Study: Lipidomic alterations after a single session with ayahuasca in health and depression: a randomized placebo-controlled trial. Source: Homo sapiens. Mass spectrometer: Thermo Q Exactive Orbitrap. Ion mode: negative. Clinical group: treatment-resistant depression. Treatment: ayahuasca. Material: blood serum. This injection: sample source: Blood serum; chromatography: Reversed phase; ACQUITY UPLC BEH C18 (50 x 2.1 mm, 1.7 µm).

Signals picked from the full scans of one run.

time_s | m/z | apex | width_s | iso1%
99 | 140.9729 | 1.8e5 | 5 | -
99 | 336.8936 | 8.7e4 | 38 | -
100 | 654.8079 | 9.5e4 | 63 | -
101 | 375.8939 | 1.9e5 | 64 | -
101 | 348.8755 | 1.2e5 | 52 | -
101 | 274.8792 | 1.0e5 | 23 | -
102 | 457.2359 | 1.4e5 | 7 | -
102 | 220.1188 | 9.9e4 | 4 | -
102 | 231.0873 | 8.2e4 | 39 | -
103 | 433.9550 | 1.3e5 | 47 | -
103 | 512.8383 | 1.2e5 | 25 | -
103 | 172.9503 | 1.1e5 | 38 | -
103 | 270.8985 | 9.7e4 | 49 | -
104 | 293.8911 | 3.0e5 | 53 | -
104 | 294.8882 | 2.4e5 | 51 | -
104 | 287.9114 | 2.3e5 | 51 | -
104 | 373.8974 | 2.1e5 | 23 | -
104 | 165.0192 | 9.4e4 | 35 | -
105 | 434.8612 | 4.0e5 | 62 | 29
105 | 130.9922 | 1.5e5 | 15 | -
105 | 572.8049 | 1.2e5 | 13 | -
105 | 125.0431 | 1.2e5 | 42 | -
105 | 172.9656 | 1.1e5 | 47 | -
105 | 256.9194 | 1.1e5 | 50 | -
105 | 753.1882 | 9.2e4 | 7 | -
106 | 268.9014 | 2.1e5 | 51 | -
106 | 406.9359 | 8.4e4 | 47 | -
107 | 190.8946 | 1.3e5 | 51 | -
108 | 364.8890 | 4.1e5 | 47 | 23
108 | 561.3071 | 2.9e5 | 6 | 36
108 | 433.2353 | 1.3e5 | 6 | -
108 | 451.8750 | 1.0e5 | 24 | -
108 | 519.2401 | 8.5e4 | 18 | -
109 | 334.8965 | 1.9e5 | 24 | -
109 | 546.2590 | 1.7e5 | 42 | -
109 | 817.2012 | 1.4e5 | 8 | -
109 | 289.9086 | 1.1e5 | 51 | -
109 | 442.8661 | 1.0e5 | 8 | -
110 | 469.2840 | 3.2e5 | 51 | -
110 | 346.8785 | 2.5e5 | 49 | -
110 | 494.8280 | 1.2e5 | 7 | -
110 | 236.9922 | 1.1e5 | 7 | -
110 | 118.0411 | 9.2e4 | 67 | -
112 | 121.9441 | 4.3e5 | 54 | -
112 | 142.9097 | 8.7e4 | 52 | -
113 | 144.0277 | 3.1e5 | 11 | -
113 | 230.0279 | 1.9e5 | 3 | -
113 | 301.2173 | 2.6e5 | 6 | -
114 | 200.9450 | 5.2e5 | 9 | -
114 | 358.8914 | 1.8e5 | 6 | -
114 | 176.9836 | 1.0e5 | 21 | -
114 | 479.9349 | 8.4e4 | 9 | -
115 | 509.0218 | 4.4e5 | 4 | -
115 | 118.9694 | 4.3e5 | 6 | -
115 | 282.9481 | 4.3e5 | 7 | -
115 | 797.0415 | 4.2e5 | 2 | -
115 | 545.0154 | 4.0e5 | 5 | -
115 | 181.0093 | 4.0e5 | 7 | -
115 | 686.9582 | 3.9e5 | 4 | -
115 | 129.9758 | 3.1e5 | 4 | -
115 | 574.9930 | 3.0e5 | 4 | -
115 | 526.9873 | 3.0e5 | 4 | -
115 | 656.9980 | 2.9e5 | 3 | -
115 | 364.9508 | 2.9e5 | 6 | -
115 | 664.9220 | 2.7e5 | 5 | -
115 | 358.9950 | 2.2e5 | 4 | -
115 | 738.9998 | 1.8e5 | 3 | -
115 | 297.0078 | 1.6e5 | 10 | -
115 | 560.9370 | 1.5e5 | 6 | -
115 | 194.9885 | 1.5e5 | 7 | -
115 | 329.1602 | 1.5e5 | 7 | -
115 | 283.0285 | 1.5e5 | 8 | -
115 | 359.1711 | 1.5e5 | 6 | -
115 | 537.3463 | 1.5e5 | 7 | -
115 | 282.9758 | 1.4e5 | 5 | -
115 | 600.8743 | 1.4e5 | 4 | -
115 | 389.1816 | 1.2e5 | 7 | -
115 | 591.0239 | 1.2e5 | 3 | -
115 | 225.9944 | 1.1e5 | 5 | -
115 | 375.1658 | 1.1e5 | 10 | -
115 | 249.1495 | 8.8e4 | 15 | -
115 | 178.0954 | 8.6e4 | 52 | -
115 | 178.0444 | 8.4e4 | 7 | -
115 | 259.1551 | 8.4e4 | 38 | -
116 | 444.9844 | 5.0e5 | 4 | -
116 | 582.9192 | 4.5e5 | 5 | -
116 | 280.9787 | 4.4e5 | 5 | -
116 | 567.0062 | 3.6e5 | 4 | -
116 | 582.9728 | 3.6e5 | 5 | -
116 | 701.0230 | 3.2e5 | 3 | -
116 | 364.9784 | 2.9e5 | 4 | -
116 | 390.0007 | 2.9e5 | 4 | -
116 | 492.9902 | 2.6e5 | 4 | -
116 | 627.0179 | 2.2e5 | 4 | -
116 | 446.9539 | 2.2e5 | 4 | -
116 | 649.0089 | 2.1e5 | 4 | -
116 | 415.2339 | 2.0e5 | 6 | -
116 | 314.9820 | 1.8e5 | 9 | -
116 | 197.0793 | 1.6e5 | 4 | -
116 | 389.0763 | 1.6e5 | 7 | -
116 | 522.8977 | 1.6e5 | 5 | -
116 | 472.0035 | 1.6e5 | 4 | -
116 | 660.8419 | 1.5e5 | 5 | -
116 | 155.0326 | 1.4e5 | 8 | -
116 | 660.8956 | 1.4e5 | 6 | -
116 | 171.0274 | 1.3e5 | 6 | -
116 | 431.2285 | 1.3e5 | 5 | -
116 | 420.9094 | 1.3e5 | 6 | -
116 | 538.9260 | 1.2e5 | 4 | -
116 | 638.8596 | 1.2e5 | 7 | -
116 | 331.0001 | 1.2e5 | 4 | -
116 | 191.1077 | 1.1e5 | 5 | -
116 | 171.0200 | 1.1e5 | 31 | -
116 | 578.8381 | 9.4e4 | 6 | -
116 | 176.9292 | 9.2e4 | 7 | -
116 | 343.1759 | 8.8e4 | 12 | -
116 | 225.1128 | 8.5e4 | 17 | -
116 | 257.1030 | 8.3e4 | 48 | -
116 | 410.9874 | 3.0e5 | 4 | -
116 | 255.9602 | 2.8e5 | 9 | -
116 | 194.9397 | 2.5e5 | 10 | -
116 | 344.9304 | 1.8e5 | 7 | -
116 | 198.9755 | 1.8e5 | 7 | -
116 | 578.8927 | 1.7e5 | 7 | -
116 | 440.8945 | 1.6e5 | 6 | -
116 | 327.0002 | 1.6e5 | 4 | -
116 | 337.2358 | 1.5e5 | 7 | -
116 | 426.9335 | 1.5e5 | 6 | -
116 | 401.2178 | 1.3e5 | 7 | -
116 | 371.1698 | 1.2e5 | 8 | -
116 | 366.9931 | 1.1e5 | 5 | -
116 | 374.9201 | 1.0e5 | 10 | -
116 | 547.3109 | 1.0e5 | 9 | -
116 | 278.9399 | 9.9e4 | 7 | -
116 | 388.9840 | 9.6e4 | 5 | -
116 | 333.1553 | 9.0e4 | 10 | -
117 | 496.8899 | 2.2e5 | 10 | 36
117 | 300.0095 | 1.4e5 | 10 | -
118 | 336.9096 | 4.7e5 | 14 | -
118 | 556.8563 | 1.6e5 | 13 | -
118 | 246.9941 | 1.3e5 | 3 | -
118 | 183.0047 | 8.2e4 | 25 | -
119 | 414.8869 | 4.2e5 | 88 | 25
119 | 474.8537 | 2.0e5 | 48 | -
119 | 144.0277 | 3.2e5 | 7 | -
119 | 234.1579 | 1.7e5 | 14 | -
119 | 174.0018 | 1.6e5 | 4 | -
119 | 240.9453 | 1.3e5 | 87 | -
120 | 121.9441 | 5.4e5 | 95 | -
120 | 197.9631 | 3.7e5 | 6 | -
120 | 148.9701 | 3.5e5 | 210 | -
120 | 230.0281 | 2.0e5 | 7 | -
122 | 247.1702 | 1.7e5 | 5 | -
122 | 359.1709 | 1.0e5 | 19 | -
123 | 130.0873 | 8.7e4 | 13 | -
123 | 146.9184 | 8.4e4 | 9 | -
124 | 334.9927 | 1.0e5 | 58 | -
124 | 374.9487 | 9.9e4 | 17 | -
124 | 359.2201 | 8.8e4 | 6 | -
124 | 172.9496 | 8.8e4 | 10 | -
126 | 162.9398 | 8.3e4 | 11 | -
127 | 146.9599 | 1.6e5 | 21 | -
128 | 163.0400 | 9.9e4 | 27 | -
129 | 309.2046 | 2.1e5 | 6 | -
129 | 141.0260 | 8.3e4 | 26 | -
130 | 323.1893 | 1.1e5 | 5 | -
131 | 172.9654 | 1.1e5 | 34 | -
131 | 194.9058 | 1.0e5 | 71 | -
131 | 183.0330 | 8.3e4 | 49 | -
132 | 301.1291 | 8.5e4 | 53 | -
133 | 409.2358 | 1.3e5 | 7 | -
133 | 172.9500 | 9.7e4 | 23 | -
134 | 233.9782 | 1.5e5 | 40 | -
136 | 144.0277 | 1.5e5 | 18 | -
137 | 147.0131 | 8.8e4 | 52 | -
138 | 238.9939 | 1.7e5 | 9 | -
138 | 162.9398 | 1.4e5 | 8 | -
138 | 142.9751 | 1.1e5 | 10 | -
139 | 320.9969 | 2.0e5 | 10 | -
139 | 430.8605 | 1.2e5 | 6 | -
139 | 330.9017 | 2.2e5 | 9 | -
139 | 408.8791 | 1.1e5 | 10 | -
140 | 412.9046 | 1.6e5 | 9 | -
140 | 270.9350 | 1.4e5 | 15 | -
140 | 352.9380 | 1.1e5 | 11 | -
140 | 136.9359 | 8.3e4 | 41 | -
141 | 357.9744 | 9.0e4 | 58 | -
142 | 141.0626 | 1.3e5 | 4 | -
142 | 218.9633 | 1.2e5 | 42 | -
144 | 193.0869 | 8.9e4 | 38 | -
144 | 307.1220 | 1.6e5 | 5 | -
144 | 157.0505 | 9.3e4 | 82 | -
144 | 172.9508 | 9.2e4 | 23 | -
145 | 335.2203 | 2.9e5 | 6 | -
145 | 349.2050 | 1.7e5 | 6 | -
147 | 352.9486 | 1.5e5 | 72 | -
147 | 372.8651 | 2.0e5 | 64 | -
148 | 139.0231 | 8.4e4 | 13 | -
150 | 146.9602 | 1.7e5 | 43 | -
150 | 284.9904 | 1.0e5 | 41 | -
150 | 165.0192 | 1.0e5 | 58 | -
150 | 276.9685 | 9.2e4 | 29 | -
151 | 172.9504 | 9.7e4 | 24 | -
152 | 534.8202 | 1.2e5 | 37 | -
152 | 436.8582 | 9.4e4 | 39 | -
154 | 274.9717 | 4.7e5 | 89 | -
154 | 434.8611 | 4.7e5 | 79 | -
154 | 332.8839 | 1.3e5 | 11 | -
154 | 300.9120 | 9.7e4 | 70 | -
155 | 117.0194 | 1.0e5 | 55 | -
155 | 470.8279 | 8.7e4 | 72 | -
155 | 385.2359 | 1.6e5 | 7 | -
155 | 144.0278 | 1.1e5 | 22 | -
156 | 399.2206 | 1.0e5 | 6 | -
158 | 654.8080 | 1.0e5 | 35 | -
158 | 235.9208 | 9.5e4 | 32 | -
159 | 141.0112 | 3.1e5 | 33 | -
159 | 628.7459 | 9.2e4 | 36 | -
162 | 293.9454 | 1.4e5 | 94 | -
168 | 294.8882 | 3.1e5 | 73 | -
168 | 376.8912 | 1.2e5 | 75 | -
169 | 392.9064 | 3.8e5 | 163 | -
169 | 572.8053 | 1.6e5 | 53 | -
170 | 330.9558 | 1.7e5 | 74 | -
170 | 274.8794 | 8.9e4 | 68 | -
171 | 312.8987 | 3.3e5 | 82 | -
171 | 129.0194 | 1.4e5 | 35 | -
172 | 172.9656 | 1.0e5 | 40 | -
172 | 311.9015 | 4.5e5 | 143 | -
172 | 512.8385 | 1.5e5 | 50 | -
173 | 375.2207 | 5.3e5 | 6 | 21
173 | 361.2360 | 5.3e5 | 7 | 25
174 | 453.1983 | 8.3e4 | 7 | -
175 | 435.8609 | 1.4e5 | 55 | -
175 | 430.8354 | 2.5e5 | 55 | -
176 | 508.8126 | 2.0e5 | 54 | -
176 | 142.9097 | 1.2e5 | 51 | -
176 | 452.8728 | 8.7e4 | 74 | -
177 | 161.0455 | 9.5e4 | 28 | -
177 | 173.0454 | 8.6e4 | 88 | -
178 | 146.9600 | 1.8e5 | 24 | -
178 | 141.0617 | 1.4e5 | 19 | -
178 | 172.9504 | 9.9e4 | 38 | -
178 | 431.8350 | 8.7e4 | 61 | -
178 | 352.8571 | 8.4e4 | 88 | -
179 | 375.8939 | 2.0e5 | 76 | -
179 | 448.8461 | 1.3e5 | 64 | -
179 | 494.8277 | 1.1e5 | 49 | -
181 | 293.8910 | 4.3e5 | 88 | -
181 | 314.8733 | 9.9e4 | 86 | -
181 | 140.9724 | 1.3e5 | 10 | -
181 | 215.1651 | 8.3e4 | 8 | -
182 | 146.9186 | 8.5e4 | 24 | -
183 | 347.8782 | 1.3e5 | 67 | -
184 | 147.0136 | 8.4e4 | 18 | -
185 | 376.9437 | 8.4e4 | 108 | -
186 | 329.2485 | 3.3e5 | 10 | 34
187 | 467.3113 | 2.2e5 | 7 | -
187 | 136.9359 | 9.3e4 | 30 | -
188 | 337.1427 | 2.9e5 | 6 | -
188 | 347.1714 | 2.8e5 | 7 | -
188 | 140.9862 | 9.8e4 | 94 | -
189 | 339.1396 | 9.7e4 | 6 | -
189 | 169.9359 | 8.4e4 | 27 | -
189 | 348.2754 | 1.2e5 | 15 | -
191 | 393.9041 | 2.2e5 | 121 | -
192 | 315.9272 | 4.6e5 | 168 | -
192 | 145.0869 | 8.4e4 | 18 | -
192 | 146.9605 | 1.6e5 | 26 | -
193 | 141.0111 | 2.7e5 | 18 | -
193 | 141.0618 | 1.5e5 | 19 | -
193 | 490.8731 | 1.2e5 | 52 | -
193 | 396.1461 | 1.0e5 | 57 | -
194 | 146.9708 | 1.5e5 | 18 | -
194 | 500.2780 | 1.5e5 | 8 | -
194 | 290.9059 | 1.3e5 | 37 | -
194 | 241.1807 | 9.0e4 | 31 | -
194 | 231.0872 | 8.7e4 | 8 | -
195 | 155.1077 | 9.2e4 | 77 | -
196 | 356.9771 | 1.2e5 | 45 | -
197 | 267.2330 | 2.9e5 | 9 | -
197 | 426.8526 | 8.7e4 | 27 | -
198 | 330.9470 | 1.7e5 | 31 | -
198 | 294.9425 | 9.9e4 | 70 | -
198 | 314.9804 | 2.1e5 | 42 | -
198 | 274.9622 | 8.8e4 | 60 | -
199 | 217.0214 | 9.2e4 | 7 | -
199 | 146.9184 | 8.5e4 | 58 | -
200 | 216.9886 | 1.7e5 | 11 | -
200 | 304.9641 | 1.5e5 | 12 | -
200 | 452.2942 | 1.2e5 | 26 | -
200 | 194.9280 | 1.1e5 | 64 | -
200 | 206.9804 | 9.3e4 | 27 | -
200 | 187.1339 | 8.4e4 | 36 | -
200 | 141.0113 | 2.8e5 | 12 | -
200 | 203.9907 | 2.2e5 | 47 | -
200 | 568.9477 | 1.4e5 | 34 | -
200 | 211.9312 | 1.4e5 | 35 | -
200 | 141.0627 | 1.3e5 | 12 | -
200 | 230.9346 | 1.0e5 | 86 | -
200 | 253.1444 | 8.4e4 | 51 | -
201 | 174.9924 | 3.8e5 | 59 | -
201 | 146.9601 | 1.7e5 | 25 | -
201 | 146.9610 | 1.5e5 | 9 | -
201 | 396.9821 | 1.4e5 | 24 | -
201 | 118.0411 | 1.0e5 | 62 | -
201 | 358.9512 | 8.6e4 | 15 | -
202 | 216.9919 | 4.8e5 | 235 | -
202 | 424.8560 | 1.5e5 | 42 | -
202 | 172.9501 | 8.7e4 | 12 | -
203 | 538.9981 | 2.6e5 | 36 | -
203 | 216.9176 | 2.3e5 | 20 | -
203 | 412.8951 | 1.9e5 | 37 | -
203 | 532.9813 | 2.1e5 | 38 | -
203 | 301.0107 | 1.4e5 | 16 | -
203 | 434.9320 | 1.3e5 | 16 | -
203 | 140.9730 | 1.2e5 | 14 | -
203 | 286.9509 | 8.6e4 | 53 | -
204 | 428.9149 | 1.6e5 | 18 | -
204 | 271.9256 | 8.3e4 | 35 | -
205 | 218.9992 | 5.2e5 | 68 | -
205 | 360.9766 | 3.7e5 | 33 | -
205 | 330.8926 | 2.6e5 | 71 | -
206 | 256.9459 | 4.2e5 | 24 | -
206 | 375.9955 | 4.2e5 | 28 | 17
206 | 221.9993 | 1.2e5 | 40 | -
206 | 194.9816 | 1.1e5 | 15 | -
206 | 412.9501 | 1.0e5 | 71 | -
206 | 493.3385 | 9.3e4 | 5 | -
206 | 379.0036 | 3.0e5 | 17 | -
206 | 390.9137 | 2.4e5 | 61 | -
206 | 217.0890 | 2.1e5 | 23 | -
206 | 302.9989 | 1.5e5 | 28 | -
206 | 145.0870 | 8.5e4 | 7 | -
206 | 316.9123 | 8.2e4 | 28 | -
207 | 285.0261 | 3.5e5 | 20 | -
207 | 336.9517 | 2.0e5 | 20 | -
207 | 269.0131 | 2.0e5 | 27 | -
207 | 190.8945 | 1.9e5 | 86 | -
207 | 457.9984 | 1.6e5 | 20 | -
207 | 378.9850 | 1.4e5 | 29 | -
207 | 476.2778 | 1.3e5 | 5 | -
207 | 357.9744 | 8.4e4 | 10 | -
208 | 394.9813 | 4.8e5 | 18 | 25
208 | 343.0369 | 4.1e5 | 12 | 29
208 | 224.9928 | 1.8e5 | 33 | -
208 | 222.9765 | 1.3e5 | 40 | -
208 | 219.9991 | 1.2e5 | 40 | -
208 | 216.9842 | 1.2e5 | 11 | -
208 | 523.0206 | 9.7e4 | 20 | -
208 | 217.0140 | 4.6e5 | 49 | -
208 | 216.9944 | 3.7e5 | 54 | -
208 | 365.0315 | 2.8e5 | 16 | -
208 | 203.9827 | 2.4e5 | 43 | -
208 | 176.9809 | 1.9e5 | 28 | -
208 | 289.9086 | 1.8e5 | 89 | -
208 | 276.9313 | 1.2e5 | 47 | -
208 | 188.0051 | 9.5e4 | 31 | -
209 | 255.9487 | 3.8e5 | 33 | -
209 | 217.0117 | 3.5e5 | 44 | -
209 | 414.8725 | 1.0e5 | 61 | -
209 | 309.0318 | 9.7e4 | 11 | -
210 | 517.0038 | 2.2e5 | 13 | -
210 | 157.0355 | 1.9e5 | 17 | -
211 | 441.0178 | 4.2e5 | 21 | 25
211 | 141.0114 | 2.4e5 | 12 | -
211 | 614.9841 | 1.8e5 | 14 | -
211 | 477.9859 | 1.1e5 | 11 | -
211 | 141.0244 | 1.1e5 | 14 | -
211 | 412.9373 | 9.5e4 | 20 | -
211 | 257.1395 | 9.4e4 | 112 | -
211 | 171.0663 | 8.9e4 | 92 | -
211 | 392.8927 | 8.7e4 | 25 | -
211 | 238.9958 | 8.4e4 | 15 | -
211 | 315.9351 | 8.4e4 | 15 | -
211 | 163.0401 | 8.3e4 | 9 | -
211 | 469.8852 | 3.9e5 | 105 | -
211 | 314.9157 | 3.0e5 | 21 | -
211 | 194.9557 | 2.5e5 | 34 | -
211 | 442.8664 | 2.3e5 | 93 | -
211 | 433.9550 | 1.8e5 | 124 | -
211 | 217.0864 | 1.8e5 | 18 | -
211 | 188.0353 | 1.7e5 | 112 | -
211 | 217.0172 | 1.7e5 | 22 | -
211 | 380.0048 | 1.3e5 | 9 | -
211 | 234.9287 | 1.3e5 | 76 | -
211 | 359.1711 | 1.1e5 | 28 | -
211 | 501.0263 | 9.6e4 | 11 | -
211 | 427.0020 | 9.1e4 | 14 | -
212 | 284.0300 | 3.8e5 | 22 | -
212 | 344.9989 | 3.1e5 | 19 | -
212 | 467.3124 | 2.2e5 | 6 | -
212 | 159.0148 | 1.0e5 | 20 | -
212 | 599.0068 | 1.0e5 | 25 | -
212 | 183.0046 | 8.9e4 | 12 | -
213 | 318.9950 | 4.4e5 | 27 | 17
213 | 476.9845 | 3.1e5 | 16 | -
213 | 400.9982 | 3.0e5 | 41 | -
213 | 264.9461 | 2.0e5 | 41 | -
213 | 217.0206 | 1.4e5 | 9 | -
